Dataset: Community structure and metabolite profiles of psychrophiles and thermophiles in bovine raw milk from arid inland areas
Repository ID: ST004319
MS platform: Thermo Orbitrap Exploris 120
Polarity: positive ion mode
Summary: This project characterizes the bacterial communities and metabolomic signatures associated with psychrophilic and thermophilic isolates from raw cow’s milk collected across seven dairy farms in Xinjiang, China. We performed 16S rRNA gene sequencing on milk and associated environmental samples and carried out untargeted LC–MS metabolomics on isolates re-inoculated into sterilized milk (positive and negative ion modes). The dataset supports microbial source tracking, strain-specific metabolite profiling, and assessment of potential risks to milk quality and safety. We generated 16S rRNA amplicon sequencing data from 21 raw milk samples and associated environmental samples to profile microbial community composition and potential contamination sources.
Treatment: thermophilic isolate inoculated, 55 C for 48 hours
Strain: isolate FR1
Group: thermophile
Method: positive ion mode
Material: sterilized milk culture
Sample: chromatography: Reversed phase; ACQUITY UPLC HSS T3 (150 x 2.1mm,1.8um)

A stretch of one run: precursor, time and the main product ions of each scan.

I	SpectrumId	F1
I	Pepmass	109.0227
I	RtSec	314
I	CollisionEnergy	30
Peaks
42.034,23
77.001,4
77.999,38
86.007,9
87.004,100
96.010,5

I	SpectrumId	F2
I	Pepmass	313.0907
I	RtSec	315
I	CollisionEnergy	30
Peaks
63.318,88
67.379,77
84.374,92
98.747,95
150.230,100

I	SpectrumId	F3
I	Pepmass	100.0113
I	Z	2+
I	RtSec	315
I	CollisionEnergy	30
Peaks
59.061,100
60.045,9
69.339,5
74.548,5
75.023,5
79.237,6
83.086,5
93.555,6
104.244,7
177.073,6
182.251,5

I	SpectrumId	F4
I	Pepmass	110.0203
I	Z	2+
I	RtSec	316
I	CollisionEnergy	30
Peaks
77.999,43
87.004,100
87.506,5
88.004,8
89.507,39
98.512,52
99.512,8
110.020,25
113.964,26
131.975,11
154.991,5

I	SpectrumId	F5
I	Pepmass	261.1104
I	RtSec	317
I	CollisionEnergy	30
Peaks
54.303,47
103.218,40
261.107,100

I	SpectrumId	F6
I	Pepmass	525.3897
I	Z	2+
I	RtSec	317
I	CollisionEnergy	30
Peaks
133.087,47
143.296,29
174.322,30
600.491,27
605.494,31
643.721,28
794.599,34
838.630,45
882.658,100
883.658,43

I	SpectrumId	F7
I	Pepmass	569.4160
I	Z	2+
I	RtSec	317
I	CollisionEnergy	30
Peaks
151.009,60
156.387,76
306.088,53
867.429,59
970.720,100

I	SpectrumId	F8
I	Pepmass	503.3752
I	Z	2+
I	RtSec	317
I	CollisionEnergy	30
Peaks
117.401,37
133.087,53
174.936,41
184.535,39
356.422,36
600.483,67
644.505,48
794.602,87
795.603,42
838.633,100
839.635,75

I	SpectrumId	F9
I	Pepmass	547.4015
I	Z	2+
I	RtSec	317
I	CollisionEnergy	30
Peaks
203.936,41
207.415,50
486.960,49
530.446,81
882.643,100
926.681,72

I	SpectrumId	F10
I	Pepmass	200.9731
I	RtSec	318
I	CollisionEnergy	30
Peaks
57.070,100
71.086,93
85.101,56
130.925,49
145.101,55

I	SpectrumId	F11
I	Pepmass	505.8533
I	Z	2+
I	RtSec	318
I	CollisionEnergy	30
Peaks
118.669,14
174.760,15
377.778,30
491.964,15
496.849,100
497.350,40
550.082,21
561.926,18
657.361,15
970.717,17

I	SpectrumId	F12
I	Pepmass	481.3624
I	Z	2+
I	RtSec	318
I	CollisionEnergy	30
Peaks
163.865,34
219.743,35
278.858,52
442.878,44
585.109,41
750.564,100
794.610,78
957.600,42

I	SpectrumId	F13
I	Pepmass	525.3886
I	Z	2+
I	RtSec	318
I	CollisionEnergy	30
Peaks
159.881,94
256.784,87
281.445,90
414.276,100
456.312,71
550.453,87

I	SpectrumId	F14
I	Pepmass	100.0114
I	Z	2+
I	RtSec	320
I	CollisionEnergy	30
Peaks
59.061,100
60.045,9
88.241,5
97.423,5
116.434,5
130.997,6
150.171,5
164.231,6

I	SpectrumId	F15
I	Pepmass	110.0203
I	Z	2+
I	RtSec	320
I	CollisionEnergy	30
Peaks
77.999,41
87.004,100
87.506,5
88.004,10
89.507,56
98.512,65
99.014,5
99.513,11
110.020,56
113.964,27
131.975,14
154.991,9

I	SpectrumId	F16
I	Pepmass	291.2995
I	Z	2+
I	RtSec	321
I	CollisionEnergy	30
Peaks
80.369,3
88.076,9
89.079,6
106.086,8
268.348,4
272.286,27
283.018,4
291.300,100
427.924,3

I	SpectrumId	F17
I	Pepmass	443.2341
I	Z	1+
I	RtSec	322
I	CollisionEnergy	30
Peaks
59.049,1
443.234,100

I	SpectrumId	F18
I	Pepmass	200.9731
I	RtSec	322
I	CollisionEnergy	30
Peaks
57.070,100
65.158,29
71.266,27

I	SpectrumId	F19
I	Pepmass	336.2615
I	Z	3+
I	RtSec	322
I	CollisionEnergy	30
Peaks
114.577,10
123.117,100
124.121,12
141.950,9
143.095,30
145.051,11
193.139,46
202.108,75
203.111,10
283.265,55
302.197,35
324.219,15
336.258,9
340.322,85
341.324,23
345.240,15
540.432,14

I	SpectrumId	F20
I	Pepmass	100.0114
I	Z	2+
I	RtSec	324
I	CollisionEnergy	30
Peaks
59.061,100
60.045,11
83.086,4

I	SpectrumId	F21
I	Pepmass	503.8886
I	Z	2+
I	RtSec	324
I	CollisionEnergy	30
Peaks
123.117,35
124.190,7
146.367,7
202.109,24
240.809,7
283.264,24
284.188,19
302.200,8
327.276,9
340.323,100
341.325,22
475.864,8
503.887,9
555.716,8
576.791,9
585.377,32
823.617,10
824.601,12

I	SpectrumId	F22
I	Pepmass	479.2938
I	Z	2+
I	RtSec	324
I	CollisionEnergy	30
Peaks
131.105,79
161.088,96
192.754,76
264.291,100
438.169,74

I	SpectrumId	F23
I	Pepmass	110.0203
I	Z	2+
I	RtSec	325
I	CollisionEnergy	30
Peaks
77.999,44
87.004,100
87.505,5
88.004,12
89.507,66
90.008,4
98.512,70
99.014,5
99.512,14
110.020,69
113.964,29
131.975,15
154.991,11

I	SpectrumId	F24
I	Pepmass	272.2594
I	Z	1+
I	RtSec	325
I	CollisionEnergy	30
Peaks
57.070,52
71.086,49
73.029,60
85.102,26
90.055,39
135.062,18
150.170,21
226.254,37
230.141,65
231.124,24
254.216,26
254.249,61
272.261,100

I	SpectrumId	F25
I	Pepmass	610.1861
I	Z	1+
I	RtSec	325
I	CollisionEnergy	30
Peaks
73.047,51
80.944,13
91.058,27
104.119,13
149.047,20
167.056,12
221.086,20
239.095,34
260.952,13
281.053,14
281.768,12
285.010,85
299.063,42
344.980,13
355.070,100
356.072,17
418.999,20
585.938,13

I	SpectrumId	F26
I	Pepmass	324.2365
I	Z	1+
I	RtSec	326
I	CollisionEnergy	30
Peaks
135.081,100
136.084,6

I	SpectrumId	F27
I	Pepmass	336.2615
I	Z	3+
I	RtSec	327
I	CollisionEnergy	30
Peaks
123.117,100
140.144,14
145.050,14
164.611,9
184.134,15
193.138,59
193.641,10
202.108,68
283.264,50
284.185,9
284.268,13
293.416,9
302.197,38
312.256,13
340.322,73
341.325,18
345.239,18
540.430,9

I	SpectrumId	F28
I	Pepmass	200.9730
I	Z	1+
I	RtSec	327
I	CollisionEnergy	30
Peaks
57.070,100
109.118,47
114.972,64
145.101,63

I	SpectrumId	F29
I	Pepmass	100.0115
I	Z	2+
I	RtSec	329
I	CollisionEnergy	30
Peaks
59.061,100
60.045,11
83.086,4

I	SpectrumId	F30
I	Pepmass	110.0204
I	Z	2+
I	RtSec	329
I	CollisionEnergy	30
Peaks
68.993,4
77.999,46
86.007,4
87.004,100
87.506,6
88.004,14
89.507,78
90.009,5
90.507,5
98.512,81
99.014,7
99.512,18
110.020,98
113.964,30
118.528,5
131.975,17
154.991,14

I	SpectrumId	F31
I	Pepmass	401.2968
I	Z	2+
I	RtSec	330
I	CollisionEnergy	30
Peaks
84.081,27
102.092,70
115.087,100
123.118,52
222.737,16
234.180,28
249.728,23
256.265,40
302.197,32
329.910,17
418.318,29
608.235,15
618.423,30

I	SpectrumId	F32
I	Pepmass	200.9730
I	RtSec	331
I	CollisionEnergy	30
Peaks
105.070,74
114.971,100
119.085,64
145.102,64
159.118,97

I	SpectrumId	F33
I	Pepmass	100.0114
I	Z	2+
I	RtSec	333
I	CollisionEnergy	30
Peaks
59.061,100
60.045,11

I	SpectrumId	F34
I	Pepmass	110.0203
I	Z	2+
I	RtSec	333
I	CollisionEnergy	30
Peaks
77.999,42
87.004,100
87.505,5
88.004,16
89.507,42
98.512,57
99.512,16
110.020,29
113.964,25
131.975,11
154.991,5

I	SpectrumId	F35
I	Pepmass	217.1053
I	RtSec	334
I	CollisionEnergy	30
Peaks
59.896,7
127.132,8
129.882,10
217.106,100

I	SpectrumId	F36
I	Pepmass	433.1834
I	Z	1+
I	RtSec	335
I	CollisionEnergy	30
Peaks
59.049,59
115.039,48
119.053,35
137.046,41
250.072,100
266.067,67
278.069,59
282.098,63
284.292,44
296.077,57
338.088,44
382.011,46

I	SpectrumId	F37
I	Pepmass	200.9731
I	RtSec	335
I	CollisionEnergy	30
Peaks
145.102,73
159.117,100
164.957,51

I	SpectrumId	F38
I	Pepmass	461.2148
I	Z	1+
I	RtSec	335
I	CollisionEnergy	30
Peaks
59.376,89
64.395,85
77.305,98
111.055,95
111.674,89
162.749,100

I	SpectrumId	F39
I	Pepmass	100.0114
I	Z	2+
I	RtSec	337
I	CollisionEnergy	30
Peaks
59.061,100
60.045,12

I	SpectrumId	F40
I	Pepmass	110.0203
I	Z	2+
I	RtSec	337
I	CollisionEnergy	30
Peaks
77.999,45
86.506,4
87.004,100
87.506,5
88.005,18
88.503,5
89.507,44
90.507,4
96.010,4
98.512,55
99.014,5
99.512,18
110.020,32
113.964,27
131.975,12
154.991,6

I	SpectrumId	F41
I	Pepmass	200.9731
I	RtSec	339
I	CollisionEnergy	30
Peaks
57.070,47
102.091,32
145.102,100
159.118,94
166.880,31

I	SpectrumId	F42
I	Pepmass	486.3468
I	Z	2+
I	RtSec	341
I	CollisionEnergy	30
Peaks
117.935,33
130.897,32
133.087,100
133.523,33
177.112,42
319.110,35
375.173,87
494.845,37
552.832,36
603.383,36
714.222,35

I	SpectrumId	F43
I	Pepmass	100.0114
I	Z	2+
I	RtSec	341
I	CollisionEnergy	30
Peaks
59.061,100
60.045,11

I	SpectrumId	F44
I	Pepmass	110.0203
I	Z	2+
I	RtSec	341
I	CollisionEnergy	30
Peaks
77.999,41
86.506,4
87.004,100
87.506,5
88.004,19
88.503,5
89.507,39
90.507,4
97.010,5
98.512,57
99.014,5
99.513,21
110.020,33
113.964,25
131.975,11
154.991,6

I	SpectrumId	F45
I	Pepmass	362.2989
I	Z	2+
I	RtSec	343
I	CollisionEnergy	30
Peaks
81.070,11
84.081,5
102.092,100
103.095,4
123.117,50
128.108,4
283.264,47
284.267,6
299.316,8
302.197,40
303.203,6
340.322,80
341.325,17
362.299,5
424.308,5
441.335,6
540.428,16
541.431,4

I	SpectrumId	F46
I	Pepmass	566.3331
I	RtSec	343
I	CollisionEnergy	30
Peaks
62.927,4
89.060,3
133.086,3
538.337,4
566.333,100

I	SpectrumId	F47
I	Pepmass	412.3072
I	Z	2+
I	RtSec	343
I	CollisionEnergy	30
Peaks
97.066,23
99.897,14
109.065,19
123.117,55
124.121,16
138.326,14
140.144,18
142.325,15
145.050,15
176.146,15
202.108,100
283.264,67
312.255,46
312.757,28
340.324,73
341.327,25

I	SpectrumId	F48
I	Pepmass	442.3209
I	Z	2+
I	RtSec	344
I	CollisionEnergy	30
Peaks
104.573,43
113.270,43
133.087,100
145.123,48
346.873,43

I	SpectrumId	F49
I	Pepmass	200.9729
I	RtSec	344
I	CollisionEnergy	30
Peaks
45.653,71
57.070,93
69.334,73
142.588,76
145.102,100

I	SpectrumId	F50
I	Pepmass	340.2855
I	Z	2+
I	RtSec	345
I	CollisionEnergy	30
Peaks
81.070,18
83.086,16
84.081,11
88.446,13
95.086,15
97.101,16
102.092,21
109.101,10
123.117,52
136.650,9
140.143,20
208.883,9
258.172,100
283.264,93
284.266,17
322.349,10
397.309,13

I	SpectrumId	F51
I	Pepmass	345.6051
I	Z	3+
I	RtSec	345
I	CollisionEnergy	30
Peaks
123.117,100
193.139,55
202.108,81
250.166,22
311.298,39
324.220,25
368.353,73
667.469,22
684.267,23
1016.317,23

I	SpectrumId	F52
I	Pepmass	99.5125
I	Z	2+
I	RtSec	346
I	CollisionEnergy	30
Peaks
59.061,100
60.045,10
83.086,4
101.071,20

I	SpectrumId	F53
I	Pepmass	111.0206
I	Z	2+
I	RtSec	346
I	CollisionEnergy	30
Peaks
77.999,38
79.498,31
87.004,100
87.506,10
88.004,58
88.503,100
89.002,15
89.507,36
90.507,15
91.006,30
97.010,15
98.512,53
99.513,65
100.011,65
100.510,17
111.021,33
113.964,25
131.975,12

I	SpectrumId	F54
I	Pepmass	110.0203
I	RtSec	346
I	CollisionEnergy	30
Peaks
42.034,27
77.999,34
87.004,100
88.004,21
97.010,6
99.014,4
110.020,28

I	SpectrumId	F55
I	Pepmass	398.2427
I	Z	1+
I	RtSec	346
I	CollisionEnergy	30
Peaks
184.074,4
264.270,3
398.242,100

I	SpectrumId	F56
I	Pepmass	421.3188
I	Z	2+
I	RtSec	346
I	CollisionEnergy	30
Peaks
376.261,100
377.264,17

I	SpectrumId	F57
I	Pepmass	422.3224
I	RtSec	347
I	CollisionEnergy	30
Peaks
376.261,100
377.264,54
378.267,6

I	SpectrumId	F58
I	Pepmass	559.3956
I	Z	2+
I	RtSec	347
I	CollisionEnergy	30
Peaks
133.087,100
139.761,30
145.123,50
152.058,33
169.142,40
177.111,37
230.534,36
851.306,33
895.254,34

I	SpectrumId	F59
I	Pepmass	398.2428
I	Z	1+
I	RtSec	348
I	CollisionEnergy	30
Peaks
76.932,21
120.887,23
184.074,100
188.837,21
264.268,47

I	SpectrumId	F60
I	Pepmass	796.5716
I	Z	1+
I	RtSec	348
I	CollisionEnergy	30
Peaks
84.042,19
145.186,24
184.075,100
210.977,21
216.781,19
376.260,51
429.404,23
469.314,21
519.039,21
543.678,22

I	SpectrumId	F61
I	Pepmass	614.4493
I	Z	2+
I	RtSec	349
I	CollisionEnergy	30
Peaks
133.086,82
346.297,51
374.326,68
388.344,51
532.455,62
576.488,57
620.511,67
664.540,78
708.573,74
752.594,46
902.685,38
946.707,68
947.696,64
990.737,93
1034.763,100
1035.744,39
1078.793,97
1079.797,55

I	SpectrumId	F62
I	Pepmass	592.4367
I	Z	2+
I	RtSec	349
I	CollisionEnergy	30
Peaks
133.086,41
346.297,28
360.312,31
374.328,39
388.344,42
532.459,32
576.485,52
620.511,64
664.538,69
708.565,54
752.591,28
902.682,48
946.710,78
947.708,39
990.735,100
991.736,52
1034.758,75
1035.764,39

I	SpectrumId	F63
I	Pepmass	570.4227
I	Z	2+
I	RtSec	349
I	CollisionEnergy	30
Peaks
133.086,53
346.297,33
374.328,40
388.345,50
532.461,44
576.486,68
620.513,75
621.516,34
664.540,48
708.569,39
752.595,29
858.654,66
902.682,78
946.708,100
947.719,49
990.736,71
991.736,45
1034.763,36

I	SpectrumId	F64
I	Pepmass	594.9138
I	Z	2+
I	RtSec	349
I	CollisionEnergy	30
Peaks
365.777,13
387.790,47
388.292,22
409.803,52
410.305,20
431.816,40
432.318,21
437.236,10
453.829,27
454.332,13
475.842,11
481.263,12
525.291,10
569.315,8
594.914,100
664.539,8
708.566,10
752.589,9

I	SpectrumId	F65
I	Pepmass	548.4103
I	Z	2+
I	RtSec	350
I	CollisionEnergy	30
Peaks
133.086,25
346.297,34
360.313,32
374.331,40
388.344,36
532.459,34
576.483,59
620.510,66
664.537,48
708.565,23
814.630,32
858.654,65
859.657,37
902.682,100
903.682,50
946.705,93
947.712,34
990.741,22

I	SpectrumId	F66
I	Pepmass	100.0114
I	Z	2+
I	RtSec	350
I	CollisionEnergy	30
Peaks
59.061,100
60.045,12

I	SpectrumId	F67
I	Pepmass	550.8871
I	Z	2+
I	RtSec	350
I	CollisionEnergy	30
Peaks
349.185,10
365.778,46
366.278,21
387.791,70
388.293,28
393.212,14
409.804,47
410.305,18
431.818,22
432.320,12
437.236,14
453.828,18
481.265,11
550.888,100
620.511,9
664.539,15
708.560,19
752.595,8

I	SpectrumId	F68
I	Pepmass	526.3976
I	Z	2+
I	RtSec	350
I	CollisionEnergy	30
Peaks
133.086,44
346.297,35
360.312,33
374.327,40
388.345,40
488.434,28
532.459,42
576.484,57
620.511,62
664.536,27
770.599,33
814.626,61
815.631,25
858.651,100
859.658,51
902.683,95
903.688,43
946.709,34

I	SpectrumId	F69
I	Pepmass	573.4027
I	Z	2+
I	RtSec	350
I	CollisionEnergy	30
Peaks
121.101,65
123.117,33
133.102,27
135.117,55
149.133,28
159.118,21
261.222,53
365.776,57
387.790,100
388.292,42
409.804,88
410.305,52
431.816,58
432.317,35
437.236,24
453.830,29
573.399,77
708.567,21

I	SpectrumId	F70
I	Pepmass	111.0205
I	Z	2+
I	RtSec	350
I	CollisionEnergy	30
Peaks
77.999,31
79.498,29
87.004,88
88.005,55
88.503,100
89.002,13
89.507,47
90.507,15
91.006,45
97.010,14
98.512,66
99.513,77
100.011,82
100.510,18
111.021,62
113.964,23
131.975,12
154.991,11

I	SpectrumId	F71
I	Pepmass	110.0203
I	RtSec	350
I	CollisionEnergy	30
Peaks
42.034,29
77.999,41
87.004,100
88.004,24
97.010,7
100.011,4
110.020,28

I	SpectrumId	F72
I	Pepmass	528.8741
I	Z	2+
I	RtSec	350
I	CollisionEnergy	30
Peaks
343.765,19
349.185,10
365.777,56
366.279,21
387.791,60
388.292,29
393.212,11
409.804,28
410.305,12
431.816,21
432.319,14
437.237,10
481.264,9
528.875,100
620.511,10
664.540,18
708.564,20
1034.757,12

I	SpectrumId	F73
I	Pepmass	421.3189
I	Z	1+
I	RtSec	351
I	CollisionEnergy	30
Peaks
376.261,100
377.264,16

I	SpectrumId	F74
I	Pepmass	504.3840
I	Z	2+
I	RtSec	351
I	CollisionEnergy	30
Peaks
133.086,28
346.297,38
360.311,30
374.327,43
388.345,51
488.431,40
532.463,55
576.486,60
620.514,43
664.538,24
726.574,28
770.601,58
771.608,28
814.628,97
815.630,48
858.653,100
859.659,37
902.680,40
